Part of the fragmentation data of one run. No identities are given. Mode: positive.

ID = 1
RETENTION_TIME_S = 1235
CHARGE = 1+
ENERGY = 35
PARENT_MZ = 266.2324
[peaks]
166.144|117 167.051|73 174.083|97 193.900|34 195.083|33
201.998|547 203.132|29 220.231|34 221.104|25 222.945|47
230.050|35 238.006|999 238.990|23 248.310|129 249.189|274
249.959|49 251.056|302
$$$$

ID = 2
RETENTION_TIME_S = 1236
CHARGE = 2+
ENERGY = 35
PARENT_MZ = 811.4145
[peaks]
666.481|108 679.799|164 680.454|510 722.742|118 723.591|56
728.118|54 736.721|999 737.468|319 788.448|258 793.400|72
794.085|62 801.889|48 1065.580|52 1066.515|58 1164.537|112
1165.547|186 1166.636|59 1222.677|71
$$$$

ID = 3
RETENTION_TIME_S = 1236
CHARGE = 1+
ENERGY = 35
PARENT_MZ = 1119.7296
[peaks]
448.299|222 607.290|393 895.137|269 952.454|434 966.162|161
1009.612|717 1031.623|999 1087.875|322 1091.279|152
$$$$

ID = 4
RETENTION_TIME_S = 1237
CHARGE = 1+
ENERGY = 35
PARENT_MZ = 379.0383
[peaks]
309.988|294 310.948|999
$$$$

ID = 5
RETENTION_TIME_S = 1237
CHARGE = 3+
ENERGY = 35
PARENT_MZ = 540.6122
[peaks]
189.233|401 219.142|816 289.316|137 335.466|455 339.439|308
372.990|331 378.031|217 394.040|178 413.464|143 463.181|375
468.451|492 481.364|240 482.301|999 522.331|739 523.427|195
532.251|155 653.421|242 654.033|153
$$$$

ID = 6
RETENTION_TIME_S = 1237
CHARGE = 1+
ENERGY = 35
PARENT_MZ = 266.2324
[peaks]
166.171|95 167.051|45 173.982|79 194.979|23 202.036|520
203.076|26 230.270|49 237.967|999 239.029|45 247.991|175
249.131|65 250.168|105 251.040|254
$$$$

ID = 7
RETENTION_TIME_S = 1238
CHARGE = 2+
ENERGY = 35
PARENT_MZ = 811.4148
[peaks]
666.025|100 680.132|449 680.968|101 722.737|116 736.640|999
737.442|235 787.814|73 788.513|144 793.290|67 794.092|55
801.761|47 994.366|44 1065.521|44 1066.582|50 1164.533|125
1165.531|136 1221.641|53 1222.569|57
$$$$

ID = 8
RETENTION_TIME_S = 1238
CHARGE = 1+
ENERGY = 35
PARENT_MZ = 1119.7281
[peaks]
567.329|72 664.146|56 752.207|68 831.109|185 862.232|999
962.956|104 972.112|228 1040.046|226 1066.816|37 1069.697|169
1077.042|121 1101.605|71
$$$$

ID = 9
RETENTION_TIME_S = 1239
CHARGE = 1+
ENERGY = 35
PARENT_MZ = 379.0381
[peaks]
309.952|307 310.947|999
$$$$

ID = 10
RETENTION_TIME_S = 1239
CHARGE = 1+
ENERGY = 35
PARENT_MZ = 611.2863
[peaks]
195.078|138 196.088|69 236.216|55 365.219|53 366.271|117
368.249|66 369.199|107 397.303|422 398.286|998 399.290|239
436.299|71 437.206|141 448.206|436 449.189|999 450.273|241
578.236|289 579.282|122 593.227|50
$$$$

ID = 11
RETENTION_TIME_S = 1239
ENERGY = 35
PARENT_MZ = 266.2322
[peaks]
158.053|26 166.102|125 167.130|82 174.130|53 176.114|53
202.033|518 202.908|41 204.191|49 211.949|28 220.100|25
224.983|30 230.202|28 237.947|999 238.924|28 248.028|292
248.995|95 250.045|40 251.029|344
$$$$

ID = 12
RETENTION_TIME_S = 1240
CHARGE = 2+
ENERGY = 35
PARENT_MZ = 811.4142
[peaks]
666.099|120 680.090|473 680.885|67 722.633|146 727.770|46
736.606|999 737.440|174 788.132|179 788.947|41 793.598|77
801.663|55 994.432|36 1065.508|79 1066.480|39 1164.515|164
1165.584|105 1221.527|62 1222.545|48
$$$$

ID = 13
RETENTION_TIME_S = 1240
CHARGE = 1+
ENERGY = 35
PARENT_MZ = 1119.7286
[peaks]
592.480|353 742.089|299 804.210|418 877.382|767 882.544|440
894.221|444 916.869|437 990.325|515 1037.183|999 1046.603|393
1052.498|983 1064.775|403 1101.193|768
$$$$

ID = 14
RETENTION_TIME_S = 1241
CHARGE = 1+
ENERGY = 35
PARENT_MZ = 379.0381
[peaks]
309.973|341 310.969|999
$$$$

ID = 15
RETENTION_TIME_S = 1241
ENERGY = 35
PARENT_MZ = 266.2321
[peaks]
138.105|52 166.185|72 174.022|104 175.028|33 176.180|56
202.052|406 203.153|39 204.116|52 206.048|69 218.017|38
230.205|65 236.138|48 237.963|999 239.183|96 248.011|436
249.030|102 250.086|93 251.006|211
$$$$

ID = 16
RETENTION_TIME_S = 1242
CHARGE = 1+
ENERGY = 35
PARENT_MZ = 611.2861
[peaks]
195.149|145 196.122|70 236.197|64 237.188|53 365.267|57
366.235|115 368.221|67 369.231|103 397.304|431 398.267|986
399.266|161 436.205|72 437.169|150 448.234|430 449.245|999
450.293|165 578.246|334 579.280|78
$$$$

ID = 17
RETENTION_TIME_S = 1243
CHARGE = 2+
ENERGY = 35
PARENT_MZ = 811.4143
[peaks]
665.819|45 666.490|111 679.816|199 680.457|420 722.736|112
736.669|999 737.470|261 788.227|155 788.885|59 793.324|74
794.179|46 801.742|58 1065.480|45 1066.457|67 1164.572|116
1165.564|150 1166.565|47 1222.501|80
$$$$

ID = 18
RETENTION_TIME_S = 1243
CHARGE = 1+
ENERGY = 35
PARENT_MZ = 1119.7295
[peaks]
484.358|278 559.948|259 628.481|320 702.231|366 772.093|279
817.763|310 895.293|101 941.601|999 944.113|445 954.695|299
957.465|160 1051.323|594 1092.141|356
$$$$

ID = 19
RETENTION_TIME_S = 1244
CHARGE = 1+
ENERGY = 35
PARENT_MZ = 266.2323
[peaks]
138.064|47 166.068|140 167.049|65 173.952|49 175.061|51
181.225|32 201.920|683 204.141|119 217.987|42 221.988|28
230.124|82 236.165|52 237.975|999 248.116|584 249.072|337
250.252|70 251.077|333 257.719|27
$$$$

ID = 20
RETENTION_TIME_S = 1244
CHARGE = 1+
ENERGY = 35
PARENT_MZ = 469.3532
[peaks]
281.059|282 291.051|152 307.140|190 329.300|214 336.249|148
337.896|275 346.317|177 354.244|228 388.361|238 407.059|181
422.950|306 424.949|252 428.969|414 433.147|180 444.509|280
451.218|999 452.172|286 459.826|770
$$$$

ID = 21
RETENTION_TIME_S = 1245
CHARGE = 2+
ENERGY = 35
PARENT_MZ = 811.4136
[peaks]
666.177|159 680.144|519 680.891|97 722.358|76 723.034|78
728.208|51 736.630|999 737.518|233 788.210|189 789.085|68
793.285|58 794.016|62 802.039|78 1066.489|55 1164.559|150
1165.568|181 1221.583|71 1222.592|62
$$$$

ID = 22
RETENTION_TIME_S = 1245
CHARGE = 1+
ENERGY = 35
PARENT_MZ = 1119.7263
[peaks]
457.073|463 471.864|283 569.397|304 883.494|207 893.860|132
894.987|90 989.817|261 1075.494|602 1087.108|999 1091.754|117
1101.372|338 1102.982|710
$$$$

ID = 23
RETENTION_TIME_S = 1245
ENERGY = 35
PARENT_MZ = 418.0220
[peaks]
289.040|129 339.053|999
$$$$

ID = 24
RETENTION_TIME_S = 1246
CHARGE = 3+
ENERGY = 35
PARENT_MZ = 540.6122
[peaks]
189.265|78 219.185|999 236.789|290 296.864|86 362.467|122
386.161|160 444.001|134 449.267|244 450.424|204 455.250|104
456.787|96 467.736|168 495.248|210 508.584|111 521.873|172
523.260|141 542.958|68 582.816|83
$$$$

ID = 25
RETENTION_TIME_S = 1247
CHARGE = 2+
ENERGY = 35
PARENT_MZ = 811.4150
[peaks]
665.857|60 666.542|96 679.744|210 680.465|414 722.676|154
728.050|48 736.613|999 737.459|237 787.910|93 788.549|142
793.706|71 801.726|58 1065.421|55 1066.518|53 1164.528|144
1165.535|130 1221.533|52 1222.599|67
$$$$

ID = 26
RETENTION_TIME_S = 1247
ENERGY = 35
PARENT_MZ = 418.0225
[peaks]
288.963|140 339.084|999
$$$$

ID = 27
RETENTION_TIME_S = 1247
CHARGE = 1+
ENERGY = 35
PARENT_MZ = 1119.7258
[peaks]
321.693|121 546.882|102 625.185|32 785.038|144 887.094|103
934.114|40 1008.972|61 1026.407|43 1038.015|999 1083.133|101
1086.215|310 1089.845|55 1100.886|272 1102.036|42 1104.973|171
$$$$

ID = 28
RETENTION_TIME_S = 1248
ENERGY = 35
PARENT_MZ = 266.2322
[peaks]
138.030|37 165.994|81 167.055|39 174.019|62 190.045|22
195.150|31 202.037|580 223.067|39 224.859|39 225.907|28
234.080|23 238.000|999 239.033|22 248.083|127 250.903|261
$$$$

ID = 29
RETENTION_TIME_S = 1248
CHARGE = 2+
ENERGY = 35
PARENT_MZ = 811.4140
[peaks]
666.128|118 680.118|514 680.970|117 722.743|133 727.918|47
736.624|999 737.473|236 788.176|171 789.008|60 793.592|88
802.078|51 995.458|37 1065.499|68 1066.493|51 1164.554|125
1165.590|141 1221.584|62 1222.631|64
$$$$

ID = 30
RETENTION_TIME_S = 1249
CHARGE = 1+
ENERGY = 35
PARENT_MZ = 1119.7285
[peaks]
372.438|234 720.058|455 957.456|306 987.738|303 1031.339|999
1085.918|302 1091.625|334 1101.375|399
$$$$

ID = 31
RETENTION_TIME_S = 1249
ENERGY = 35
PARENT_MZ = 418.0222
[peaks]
289.015|124 339.005|999
$$$$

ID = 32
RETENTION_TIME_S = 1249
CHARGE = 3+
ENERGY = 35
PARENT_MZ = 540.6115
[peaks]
259.136|384 352.542|79 368.862|343 370.392|218 379.141|87
411.363|280 425.881|235 427.392|183 459.811|895 466.583|704
468.098|485 479.494|263 482.491|288 491.344|721 523.031|999
523.676|267
$$$$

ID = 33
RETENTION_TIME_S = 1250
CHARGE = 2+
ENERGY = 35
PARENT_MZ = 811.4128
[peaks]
666.275|208 680.197|605 681.016|179 722.700|172 727.669|65
736.486|627 737.091|999 737.937|72 788.274|226 788.926|74
793.094|58 794.060|96 1065.591|89 1066.559|70 1164.537|108
1165.568|199 1166.671|73 1222.611|84
$$$$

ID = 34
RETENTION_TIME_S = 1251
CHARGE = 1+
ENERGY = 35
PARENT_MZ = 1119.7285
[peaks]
383.313|369 607.214|331 850.750|353 900.461|413 939.314|906
943.610|999 962.977|254 1057.946|329 1101.310|388
$$$$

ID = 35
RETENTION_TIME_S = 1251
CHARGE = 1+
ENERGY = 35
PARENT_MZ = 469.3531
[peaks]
157.937|270 253.294|156 271.778|156 310.211|351 322.026|188
357.289|399 360.850|173 370.900|156 376.978|304 388.817|346
397.053|242 409.954|241 413.123|253 433.142|198 441.541|200
451.088|999 454.055|238 458.404|229
$$$$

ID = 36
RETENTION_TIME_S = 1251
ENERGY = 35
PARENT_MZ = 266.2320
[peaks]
138.165|32 166.103|60 167.041|60 174.165|46 202.069|538
225.056|41 238.032|999 248.214|86 249.005|44 250.065|28
251.021|239
$$$$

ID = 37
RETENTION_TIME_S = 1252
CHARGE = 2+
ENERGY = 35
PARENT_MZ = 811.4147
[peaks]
666.169|106 679.825|200 680.499|310 722.661|91 723.523|40
736.625|999 737.471|212 788.177|179 788.966|61 793.104|61
793.825|55 994.402|33 1065.512|36 1066.501|49 1164.579|133
1165.603|115 1221.607|47 1222.584|66
$$$$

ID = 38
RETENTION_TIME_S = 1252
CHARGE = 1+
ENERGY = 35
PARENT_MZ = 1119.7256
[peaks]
359.355|289 521.922|159 657.060|387 669.488|62 827.603|61
836.760|121 933.459|153 1009.044|221 1038.169|483 1041.613|501
1055.304|999 1070.617|575 1075.053|94
$$$$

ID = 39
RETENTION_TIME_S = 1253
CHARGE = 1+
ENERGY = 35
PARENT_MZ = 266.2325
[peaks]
165.994|140 167.149|84 174.091|72 175.039|21 202.097|529
203.117|26 221.067|21 222.983|39 225.054|35 230.040|24
237.902|999 239.239|37 248.963|510 250.160|70 251.037|294
$$$$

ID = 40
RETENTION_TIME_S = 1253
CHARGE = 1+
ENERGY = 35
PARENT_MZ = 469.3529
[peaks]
279.055|344 321.801|435 322.988|251 345.201|251 351.274|273
382.396|490 388.247|801 394.118|225 395.843|981 398.670|311
400.022|313 412.957|819 422.891|532 441.396|615 451.075|999
451.992|791 455.144|258 459.902|607
$$$$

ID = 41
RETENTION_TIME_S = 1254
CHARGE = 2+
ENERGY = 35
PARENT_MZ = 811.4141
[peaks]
666.037|142 680.114|557 680.861|81 722.660|149 736.607|999
737.541|235 788.156|209 792.802|31 793.618|85 801.756|54
994.404|34 1065.484|80 1066.492|47 1164.547|134 1165.545|136
1166.526|39 1221.554|65 1222.579|68
$$$$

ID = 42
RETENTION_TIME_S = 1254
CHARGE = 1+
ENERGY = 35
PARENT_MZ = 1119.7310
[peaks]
456.662|414 568.379|89 637.615|198 654.802|135 727.162|201
835.436|155 876.415|357 884.119|968 885.837|999 981.988|110
1034.502|330 1078.134|97
$$$$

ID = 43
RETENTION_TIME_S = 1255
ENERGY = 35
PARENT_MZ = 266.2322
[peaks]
138.053|30 166.065|144 167.095|46 174.225|37 174.941|25
201.980|732 203.079|64 223.047|90 224.197|24 234.055|37
237.916|999 238.736|29 248.164|41 249.000|97 249.992|94
250.925|324
$$$$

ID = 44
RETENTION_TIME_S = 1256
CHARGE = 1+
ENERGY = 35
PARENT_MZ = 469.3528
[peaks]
231.226|278 304.152|405 305.095|61 307.112|103 322.091|999
335.186|95 339.943|360 340.795|103 361.332|83 362.265|190
367.431|142 393.889|83 408.120|68 413.240|214 423.288|86
450.866|254 451.943|248 454.353|83
$$$$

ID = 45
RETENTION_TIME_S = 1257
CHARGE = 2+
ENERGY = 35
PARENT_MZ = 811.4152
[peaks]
666.210|136 680.159|517 681.003|144 722.739|118 723.520|40
728.353|36 736.722|999 737.443|323 788.330|141 789.014|51
793.597|73 1065.625|66 1066.513|56 1164.474|123 1165.592|167
1166.632|65 1221.558|37 1222.543|49
$$$$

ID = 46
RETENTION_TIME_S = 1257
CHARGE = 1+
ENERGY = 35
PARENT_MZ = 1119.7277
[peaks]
328.271|86 515.906|825 536.023|346 618.327|660 788.905|167
797.251|628 822.666|299 833.987|999 867.738|181 913.398|632
940.936|817 1013.567|220 1021.373|177 1027.297|109 1048.715|453
1101.208|628
$$$$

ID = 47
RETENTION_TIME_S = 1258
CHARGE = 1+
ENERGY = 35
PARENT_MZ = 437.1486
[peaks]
308.110|999
$$$$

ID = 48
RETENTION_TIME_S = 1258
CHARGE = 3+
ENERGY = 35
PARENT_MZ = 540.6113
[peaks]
268.156|760 279.376|160 307.476|515 346.191|168 348.313|152
379.094|205 379.763|557 409.085|287 410.919|276 420.799|134
442.017|433 458.739|299 479.078|117 496.392|723 500.641|117
512.295|256 523.136|999 585.235|369
$$$$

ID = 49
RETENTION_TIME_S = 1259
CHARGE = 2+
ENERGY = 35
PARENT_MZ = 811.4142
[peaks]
666.061|117 679.787|252 680.530|317 722.620|102 727.637|33
736.590|999 737.546|129 788.112|161 789.091|39 793.477|90
801.699|53 994.340|33 1065.463|65 1066.463|38 1164.450|128
1165.515|105 1221.535|57 1222.667|41
$$$$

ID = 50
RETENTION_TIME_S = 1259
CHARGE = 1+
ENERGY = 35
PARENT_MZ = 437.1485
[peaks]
308.068|999
$$$$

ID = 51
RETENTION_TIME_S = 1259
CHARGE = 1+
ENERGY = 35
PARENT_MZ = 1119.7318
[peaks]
353.232|200 680.260|245 781.581|358 815.316|842 952.938|999
957.461|245 968.757|439 1033.867|258 1092.920|628 1100.869|406
$$$$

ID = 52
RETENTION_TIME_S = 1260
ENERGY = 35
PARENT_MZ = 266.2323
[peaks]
138.145|38 164.199|28 165.933|86 167.098|64 174.066|113
201.999|651 202.859|23 206.233|22 220.143|25 220.972|30
223.109|45 238.046|999 248.174|67 249.025|140 250.138|72
251.043|233
$$$$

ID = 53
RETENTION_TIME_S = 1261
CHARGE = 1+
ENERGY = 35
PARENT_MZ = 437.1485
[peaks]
308.090|999
$$$$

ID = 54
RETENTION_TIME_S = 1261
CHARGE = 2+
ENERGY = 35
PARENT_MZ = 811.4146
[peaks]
666.144|109 680.122|504 680.990|115 722.665|126 727.768|60
736.709|999 737.466|223 788.261|143 788.911|57 793.641|108
994.440|34 1065.473|55 1066.577|50 1164.525|128 1165.555|134
1166.519|34 1221.579|41 1222.611|52
$$$$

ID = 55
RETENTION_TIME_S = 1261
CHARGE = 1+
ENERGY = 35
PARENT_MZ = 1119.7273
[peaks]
360.232|148 500.207|183 602.393|365 730.682|293 833.625|302
883.779|230 893.460|447 906.937|351 963.359|472 974.307|794
1021.640|209 1055.482|541 1068.057|235 1088.779|999
$$$$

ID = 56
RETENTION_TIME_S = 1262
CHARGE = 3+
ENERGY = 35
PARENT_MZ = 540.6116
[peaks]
192.751|83 258.438|179 300.986|213 309.994|368 312.229|161
326.351|448 329.942|150 378.036|164 381.359|140 408.603|141
479.337|324 481.645|432 491.206|999 522.412|121 679.931|383
736.355|484 807.140|159 853.564|204
$$$$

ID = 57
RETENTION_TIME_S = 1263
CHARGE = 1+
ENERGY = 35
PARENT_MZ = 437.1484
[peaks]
308.073|999
$$$$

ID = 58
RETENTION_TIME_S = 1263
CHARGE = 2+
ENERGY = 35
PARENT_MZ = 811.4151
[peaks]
666.154|125 680.145|441 680.983|107 722.692|103 723.495|36
728.169|40 736.690|999 737.529|179 788.284|172 793.193|61
794.018|40 801.739|49 1065.513|59 1066.531|60 1164.501|99
1165.586|161 1166.634|38 1222.591|43
$$$$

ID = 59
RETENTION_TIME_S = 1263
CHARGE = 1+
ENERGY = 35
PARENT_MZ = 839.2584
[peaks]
291.112|52 309.152|359 351.159|146 369.179|999 471.117|924
513.927|23 622.513|21 639.111|40 708.113|59 740.678|28
764.756|31 787.238|38 810.953|46 822.044|42
$$$$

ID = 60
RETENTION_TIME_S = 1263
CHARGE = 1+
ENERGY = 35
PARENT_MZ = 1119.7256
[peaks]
457.406|179 521.485|110 694.220|95 756.635|365 834.033|305
838.668|222 893.981|367 894.762|62 997.505|999 1008.811|540
1009.502|234 1012.109|554 1101.950|405
$$$$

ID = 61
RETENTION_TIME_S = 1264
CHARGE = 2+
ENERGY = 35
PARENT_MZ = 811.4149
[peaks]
665.765|54 666.425|88 680.091|456 680.988|94 722.593|123
736.624|999 737.500|140 787.862|81 788.544|115 793.206|87
801.881|42 1065.514|73 1066.548|58 1164.533|156 1165.552|95
1166.594|39 1221.562|56 1222.620|43
$$$$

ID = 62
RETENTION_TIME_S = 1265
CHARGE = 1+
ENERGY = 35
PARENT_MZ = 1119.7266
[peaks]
324.371|660 415.828|730 810.796|479 841.382|999 895.329|804
1055.341|220 1077.938|741 1087.008|324 1101.308|661
$$$$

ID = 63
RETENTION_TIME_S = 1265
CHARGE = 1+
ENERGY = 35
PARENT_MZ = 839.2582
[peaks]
290.937|82 309.126|296 310.881|25 350.971|83 369.034|999
451.137|27 453.000|29 471.081|691 596.878|28 619.158|58
625.181|122 707.990|39 717.977|48 719.691|23 765.120|65
765.796|41 807.107|54 820.722|57
$$$$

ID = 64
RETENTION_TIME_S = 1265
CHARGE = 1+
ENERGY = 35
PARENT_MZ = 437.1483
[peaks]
308.102|999
$$$$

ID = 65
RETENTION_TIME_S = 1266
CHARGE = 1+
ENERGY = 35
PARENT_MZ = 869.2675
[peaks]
321.144|42 338.995|735 351.084|59 364.818|48 369.111|999
391.026|37 457.490|70 500.969|981 530.971|60 535.356|40
544.990|144 579.346|201 707.240|98 738.655|37 791.020|53
794.799|56 823.425|138 836.564|57
$$$$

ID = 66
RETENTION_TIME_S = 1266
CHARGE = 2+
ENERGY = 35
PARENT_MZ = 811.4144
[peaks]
665.749|63 666.495|90 680.083|485 681.034|93 722.692|146
728.071|67 736.605|999 737.404|178 788.066|198 788.822|51
793.242|72 794.072|40 801.613|53 1065.569|69 1164.522|171
1165.599|115 1166.673|36 1222.569|47
$$$$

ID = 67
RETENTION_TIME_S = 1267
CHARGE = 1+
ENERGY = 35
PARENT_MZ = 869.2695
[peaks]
321.200|68 328.898|21 339.100|681 350.905|46 364.990|21
369.033|999 500.400|22 501.045|665 526.290|44 644.362|29
706.369|71 707.055|33 809.718|34 814.358|32 830.845|21
835.191|26 844.731|29
$$$$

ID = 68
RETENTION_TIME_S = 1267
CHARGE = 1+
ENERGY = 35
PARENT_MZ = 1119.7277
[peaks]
561.735|442 686.213|80 713.195|53 784.469|173 824.162|162
894.396|999 993.261|288 1075.559|149 1085.959|335 1091.316|255
1100.997|664
$$$$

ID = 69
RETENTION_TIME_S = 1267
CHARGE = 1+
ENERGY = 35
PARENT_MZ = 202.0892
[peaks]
85.063|71 88.055|25 113.061|610 122.083|22 132.006|609
156.159|179 159.078|100 185.031|999
$$$$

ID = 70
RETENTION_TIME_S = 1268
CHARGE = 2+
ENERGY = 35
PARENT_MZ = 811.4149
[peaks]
666.395|152 679.747|127 680.415|417 722.757|115 728.005|70
736.730|999 737.540|208 788.281|189 789.159|62 793.252|52
794.109|71 1065.512|55 1066.512|69 1164.486|109 1165.583|137
1166.680|46 1221.514|43 1222.502|72
$$$$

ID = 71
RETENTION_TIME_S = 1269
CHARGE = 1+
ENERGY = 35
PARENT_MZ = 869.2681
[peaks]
261.043|95 339.032|850 350.998|225 369.091|999 421.377|70
500.868|932 531.305|96 545.022|100 671.396|108 706.971|59
724.537|51 756.622|84 794.256|90 823.278|95 825.164|174
829.523|63 837.372|87 850.290|127
$$$$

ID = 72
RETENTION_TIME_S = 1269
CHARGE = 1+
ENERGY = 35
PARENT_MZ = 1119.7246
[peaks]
780.653|130 828.346|74 892.240|133 893.290|49 895.349|183
956.608|121 963.594|225 973.019|81 980.910|96 984.565|83
1024.309|999 1074.640|47 1101.308|111
$$$$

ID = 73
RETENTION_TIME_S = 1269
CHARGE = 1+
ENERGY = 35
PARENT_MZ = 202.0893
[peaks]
85.038|53 113.083|519 132.093|571 156.089|164 159.117|92
184.954|999
$$$$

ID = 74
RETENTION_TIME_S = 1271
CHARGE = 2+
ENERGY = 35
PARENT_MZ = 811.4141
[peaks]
666.182|118 680.164|422 681.028|107 722.526|55 723.255|84
727.807|40 736.656|999 737.468|237 788.222|191 789.016|67
793.455|90 794.319|53 1065.460|52 1066.471|64 1164.550|99
1165.520|140 1166.557|38 1222.610|59
$$$$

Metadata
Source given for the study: Brassica oleracea var. capitata
Acquired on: LTQ-FT (Thermo Fisher Scientific)
Sample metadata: organism: Brassica oleracea var. capitata; tissue: leaf; cultivar: Hatukoi
Dataset: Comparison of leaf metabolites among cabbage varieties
